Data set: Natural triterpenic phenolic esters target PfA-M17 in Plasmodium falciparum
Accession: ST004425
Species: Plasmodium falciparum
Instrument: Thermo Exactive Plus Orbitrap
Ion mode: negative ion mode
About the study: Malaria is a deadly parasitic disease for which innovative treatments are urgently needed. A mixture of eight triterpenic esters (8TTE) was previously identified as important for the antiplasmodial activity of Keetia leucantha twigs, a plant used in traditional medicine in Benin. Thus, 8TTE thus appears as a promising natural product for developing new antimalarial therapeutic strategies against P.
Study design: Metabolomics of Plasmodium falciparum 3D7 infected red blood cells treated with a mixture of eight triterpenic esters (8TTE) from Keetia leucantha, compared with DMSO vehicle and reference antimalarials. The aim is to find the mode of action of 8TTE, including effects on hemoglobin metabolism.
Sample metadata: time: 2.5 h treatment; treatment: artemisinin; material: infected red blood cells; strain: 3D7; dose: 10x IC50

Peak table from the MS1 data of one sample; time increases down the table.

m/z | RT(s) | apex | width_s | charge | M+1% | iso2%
524.369 | 1120 | 5.8e5 | 44 | - | - | -
470.395 | 1120 | 4.9e5 | 8 | - | - | -
422.290 | 1120 | 4.6e5 | 3 | - | - | -
267.171 | 1120 | 4.3e5 | 8 | - | - | -
292.191 | 1120 | 4.3e5 | 15 | - | - | -
353.048 | 1120 | 4.2e5 | 3 | - | - | -
306.134 | 1121 | 3.3e6 | 4 | 1 | 18 | -
497.431 | 1121 | 1.7e6 | 4 | 1 | 31 | -
267.159 | 1121 | 1.4e6 | 7 | 1 | 18 | -
413.301 | 1121 | 1.1e6 | 6 | 1 | 24 | -
305.186 | 1121 | 1.0e6 | 7 | - | - | -
566.452 | 1121 | 9.1e5 | 5 | 1 | 30 | -
439.316 | 1121 | 8.5e5 | 6 | 1 | 31 | -
292.155 | 1121 | 7.1e5 | 6 | - | - | -
368.316 | 1121 | 4.1e5 | 5 | - | - | -
328.285 | 1121 | 4.4e6 | 4 | 1 | 20 | -
395.290 | 1121 | 3.3e6 | 9 | 1 | 23 | -
456.296 | 1121 | 2.1e6 | 4 | 1 | 25 | -
531.400 | 1121 | 1.7e6 | 5 | 1 | 29 | -
359.290 | 1121 | 9.9e5 | 8 | - | - | -
545.379 | 1121 | 6.7e5 | 6 | 1 | 31 | -
309.181 | 1121 | 6.0e5 | 6 | - | - | -
251.176 | 1121 | 5.8e5 | 6 | - | - | -
280.155 | 1121 | 5.1e5 | 15 | - | - | -
531.436 | 1122 | 3.5e6 | 4 | 1 | 31 | -
589.478 | 1122 | 7.6e5 | 4 | - | - | -
434.311 | 1122 | 5.9e5 | 4 | - | - | -
374.253 | 1122 | 5.4e5 | 15 | - | - | -
501.353 | 1122 | 4.8e5 | 7 | - | - | -
282.147 | 1123 | 2.8e6 | 5 | 1 | 13 | 31
474.353 | 1123 | 1.2e6 | 6 | 1 | 23 | -
547.431 | 1123 | 5.8e5 | 5 | - | - | -
268.227 | 1123 | 5.0e5 | 6 | - | - | -
279.159 | 1123 | 4.6e5 | 6 | - | - | -
334.222 | 1123 | 3.7e6 | 6 | 1 | 18 | -
310.201 | 1123 | 2.6e6 | 6 | 1 | 15 | -
523.374 | 1123 | 2.3e6 | 4 | - | - | -
580.467 | 1123 | 1.6e6 | 5 | 1 | 34 | -
315.264 | 1123 | 1.3e6 | 7 | 1 | 19 | -
325.212 | 1123 | 1.2e6 | 13 | - | - | -
292.176 | 1123 | 1.2e6 | 8 | - | - | -
294.218 | 1123 | 1.1e6 | 5 | - | - | -
515.368 | 1123 | 8.9e5 | 4 | 1 | 30 | -
453.332 | 1123 | 7.8e5 | 4 | - | - | -
350.232 | 1123 | 7.1e5 | 5 | - | - | -
513.316 | 1123 | 4.1e5 | 4 | - | - | -
481.327 | 1124 | 4.4e6 | 4 | 1 | 28 | -
470.322 | 1124 | 2.6e6 | 4 | 1 | 24 | -
467.311 | 1124 | 2.0e6 | 5 | 1 | 30 | -
252.160 | 1124 | 1.9e6 | 19 | 1 | 15 | -
390.285 | 1124 | 1.4e6 | 4 | 1 | 27 | -
475.337 | 1124 | 1.4e6 | 6 | 1 | 25 | -
484.338 | 1124 | 9.9e5 | 6 | 1 | 26 | -
525.389 | 1124 | 8.5e5 | 6 | - | - | -
346.184 | 1124 | 7.5e5 | 5 | - | - | -
540.400 | 1124 | 7.5e5 | 13 | 1 | 28 | -
303.191 | 1124 | 6.5e5 | 8 | - | - | -
556.395 | 1124 | 6.1e5 | 6 | - | - | -
536.369 | 1124 | 6.0e5 | 9 | 1 | 42 | -
550.384 | 1124 | 5.2e5 | 4 | - | - | -
535.374 | 1124 | 5.1e5 | 4 | - | - | -
547.395 | 1124 | 4.9e5 | 4 | - | - | -
302.160 | 1124 | 4.0e5 | 8 | - | - | -
451.353 | 1124 | 1.9e6 | 7 | 1 | 27 | -
304.175 | 1124 | 1.4e6 | 7 | 1 | 18 | -
521.358 | 1124 | 1.0e6 | 6 | 1 | 30 | -
464.311 | 1124 | 6.6e5 | 4 | - | - | -
322.162 | 1124 | 4.1e5 | 4 | - | - | -
357.275 | 1125 | 2.3e6 | 6 | 1 | 21 | -
557.379 | 1125 | 1.9e6 | 6 | 1 | 32 | -
297.170 | 1125 | 1.8e6 | 6 | 1 | 18 | -
551.369 | 1125 | 7.7e5 | 9 | - | - | -
254.212 | 1125 | 6.1e5 | 6 | - | - | -
545.452 | 1125 | 5.8e5 | 6 | 1 | 34 | -
567.363 | 1125 | 5.7e5 | 5 | - | - | -
489.353 | 1125 | 5.7e5 | 8 | - | - | -
520.337 | 1125 | 4.4e5 | 5 | - | - | -
255.159 | 1125 | 4.2e5 | 12 | - | - | -
346.222 | 1125 | 3.7e6 | 6 | 1 | 18 | -
519.342 | 1125 | 2.8e6 | 4 | 1 | 25 | -
330.227 | 1125 | 2.3e6 | 7 | 1 | 20 | -
358.203 | 1125 | 1.4e6 | 9 | 1 | 29 | -
579.400 | 1125 | 1.3e6 | 7 | 1 | 25 | -
498.353 | 1125 | 1.1e6 | 5 | 1 | 29 | -
565.384 | 1125 | 7.5e5 | 7 | 1 | 29 | -
555.382 | 1125 | 6.5e5 | 6 | - | - | -
594.410 | 1125 | 6.0e5 | 7 | 1 | 39 | -
472.149 | 1125 | 4.6e5 | 4 | - | - | -
599.389 | 1126 | 5.7e5 | 6 | - | - | -
555.363 | 1126 | 5.0e5 | 12 | - | - | -
609.410 | 1126 | 4.8e5 | 6 | - | - | -
575.368 | 1126 | 2.4e6 | 4 | 1 | 34 | -
613.405 | 1126 | 2.1e6 | 5 | 1 | 34 | -
577.384 | 1126 | 8.7e5 | 6 | 1 | 31 | -
341.207 | 1126 | 8.3e5 | 7 | - | - | -
296.194 | 1126 | 6.1e5 | 4 | - | - | -
296.178 | 1126 | 6.1e5 | 4 | - | - | -
257.186 | 1127 | 2.8e6 | 6 | 1 | 14 | -
554.379 | 1127 | 1.8e6 | 6 | - | - | -
402.210 | 1127 | 1.3e6 | 7 | - | - | -
538.384 | 1127 | 1.2e6 | 8 | 1 | 29 | -
366.227 | 1127 | 1.0e6 | 7 | - | - | -
610.404 | 1127 | 9.2e5 | 7 | 1 | 34 | -
505.327 | 1127 | 8.6e5 | 6 | 1 | 33 | -
636.493 | 1127 | 7.7e5 | 7 | 1 | 38 | -
290.197 | 1127 | 7.0e5 | 6 | - | - | -
401.213 | 1127 | 5.8e5 | 7 | - | - | -
592.394 | 1127 | 5.6e5 | 6 | 1 | 38 | -
314.152 | 1127 | 5.1e5 | 6 | - | - | -
321.217 | 1127 | 4.9e5 | 6 | - | - | -
471.379 | 1127 | 4.1e5 | 7 | - | - | -
271.154 | 1127 | 4.1e5 | 8 | - | - | -
301.212 | 1128 | 3.7e6 | 6 | 1 | 16 | -
399.358 | 1128 | 4.5e5 | 11 | - | - | -
283.202 | 1128 | 4.1e5 | 13 | - | - | -
339.300 | 1128 | 2.7e6 | 16 | 1 | 22 | -
596.426 | 1128 | 1.2e6 | 6 | 1 | 36 | -
271.202 | 1128 | 1.0e6 | 17 | - | - | -
283.174 | 1128 | 6.3e5 | 15 | - | - | -
468.343 | 1128 | 5.6e5 | 9 | - | - | -
467.107 | 1129 | 1.8e6 | 6 | 2 | 59 | -
370.222 | 1129 | 1.2e6 | 6 | 1 | 21 | -
607.395 | 1129 | 6.4e5 | 7 | - | - | -
420.274 | 1129 | 2.5e6 | 4 | 1 | 25 | -
935.222 | 1129 | 1.1e6 | 6 | 1 | 51 | -
318.227 | 1129 | 5.8e5 | 6 | - | - | -
383.290 | 1130 | 2.3e6 | 4 | 1 | 22 | -
426.321 | 1130 | 2.7e6 | 6 | 1 | 27 | -
441.332 | 1130 | 2.5e6 | 6 | 1 | 28 | -
400.305 | 1130 | 1.8e6 | 4 | 1 | 23 | -
452.300 | 1130 | 1.2e6 | 4 | 1 | 26 | -
428.300 | 1130 | 9.3e5 | 6 | 1 | 25 | -
356.279 | 1130 | 8.9e5 | 7 | - | - | -
382.259 | 1130 | 8.3e5 | 5 | - | - | -
396.274 | 1130 | 7.3e5 | 5 | - | - | -
401.337 | 1130 | 7.2e5 | 14 | - | - | -
411.321 | 1130 | 6.6e5 | 7 | - | - | -
455.348 | 1130 | 4.9e5 | 18 | - | - | -
354.264 | 1131 | 2.5e6 | 6 | 1 | 22 | -
384.274 | 1131 | 1.0e6 | 12 | - | - | -
566.452 | 1131 | 9.6e5 | 8 | 1 | 38 | -
510.389 | 1131 | 8.2e5 | 7 | 1 | 29 | -
319.215 | 1131 | 6.5e5 | 7 | - | - | -
299.149 | 1131 | 5.9e5 | 7 | - | - | -
479.348 | 1131 | 5.1e5 | 10 | - | - | -
443.311 | 1131 | 5.0e5 | 6 | - | - | -
426.285 | 1131 | 4.3e5 | 6 | - | - | -
352.248 | 1132 | 4.3e6 | 6 | 1 | 21 | -
424.306 | 1132 | 4.0e6 | 6 | 1 | 26 | -
368.243 | 1132 | 2.6e6 | 6 | 1 | 22 | -
422.290 | 1132 | 2.0e6 | 5 | 1 | 26 | -
329.207 | 1132 | 1.9e6 | 6 | 1 | 19 | -
305.172 | 1132 | 1.8e6 | 4 | 1 | 17 | -
438.285 | 1132 | 1.1e6 | 6 | 1 | 27 | -
437.301 | 1132 | 1.0e6 | 7 | 1 | 29 | -
440.300 | 1132 | 9.1e5 | 10 | 1 | 27 | -
255.171 | 1132 | 8.9e5 | 7 | - | - | -
471.306 | 1132 | 8.7e5 | 5 | 1 | 27 | -
398.253 | 1132 | 7.0e5 | 7 | - | - | -
398.290 | 1132 | 6.8e5 | 6 | - | - | -
483.415 | 1132 | 6.0e5 | 6 | 1 | 34 | -
533.431 | 1132 | 4.8e5 | 4 | - | - | -
484.374 | 1132 | 4.7e5 | 8 | - | - | -
427.316 | 1132 | 4.4e5 | 8 | - | - | -
444.295 | 1132 | 4.2e5 | 8 | - | - | -
399.285 | 1132 | 1.6e6 | 8 | 1 | 23 | -
360.292 | 1132 | 1.4e6 | 5 | - | - | -
342.191 | 1132 | 8.1e5 | 10 | - | - | -
283.238 | 1132 | 5.8e5 | 7 | - | - | -
317.196 | 1132 | 4.3e5 | 6 | - | - | -
454.316 | 1132 | 4.2e5 | 5 | - | - | -
412.269 | 1132 | 4.0e5 | 7 | - | - | -
439.316 | 1133 | 2.2e6 | 6 | 1 | 27 | -
368.279 | 1133 | 9.2e5 | 5 | 1 | 24 | -
394.295 | 1133 | 8.6e5 | 6 | 1 | 22 | -
439.353 | 1133 | 8.6e5 | 11 | - | - | -
442.316 | 1133 | 4.6e6 | 6 | 1 | 25 | -
408.274 | 1133 | 1.5e6 | 4 | 1 | 23 | -
479.384 | 1133 | 4.3e5 | 16 | - | - | -
298.165 | 1134 | 4.0e6 | 11 | 1 | 17 | -
383.254 | 1134 | 3.9e6 | 6 | 1 | 21 | -
281.186 | 1134 | 1.1e6 | 7 | 1 | 21 | -
317.207 | 1134 | 9.3e5 | 6 | - | - | -
583.431 | 1134 | 4.7e5 | 6 | - | - | -
293.186 | 1134 | 1.5e6 | 5 | 1 | 16 | -
409.306 | 1134 | 1.1e6 | 5 | 1 | 25 | -
599.426 | 1134 | 9.7e5 | 4 | 1 | 27 | -
369.311 | 1134 | 9.7e5 | 8 | 1 | 27 | -
340.284 | 1134 | 5.6e5 | 10 | - | - | -
496.374 | 1134 | 4.9e5 | 8 | - | - | -
336.194 | 1134 | 4.8e5 | 8 | - | - | -
299.185 | 1134 | 4.8e5 | 5 | - | - | -
614.409 | 1134 | 4.1e5 | 6 | - | - | -
276.160 | 1134 | 4.1e5 | 6 | - | - | -
543.363 | 1135 | 2.7e6 | 4 | 1 | 30 | -
297.170 | 1135 | 1.7e6 | 4 | 1 | 15 | 40
482.359 | 1135 | 1.0e6 | 8 | 1 | 27 | -
254.212 | 1135 | 9.7e5 | 5 | - | - | -
601.478 | 1135 | 5.5e5 | 5 | 1 | 36 | -
327.228 | 1135 | 4.3e6 | 6 | 1 | 19 | -
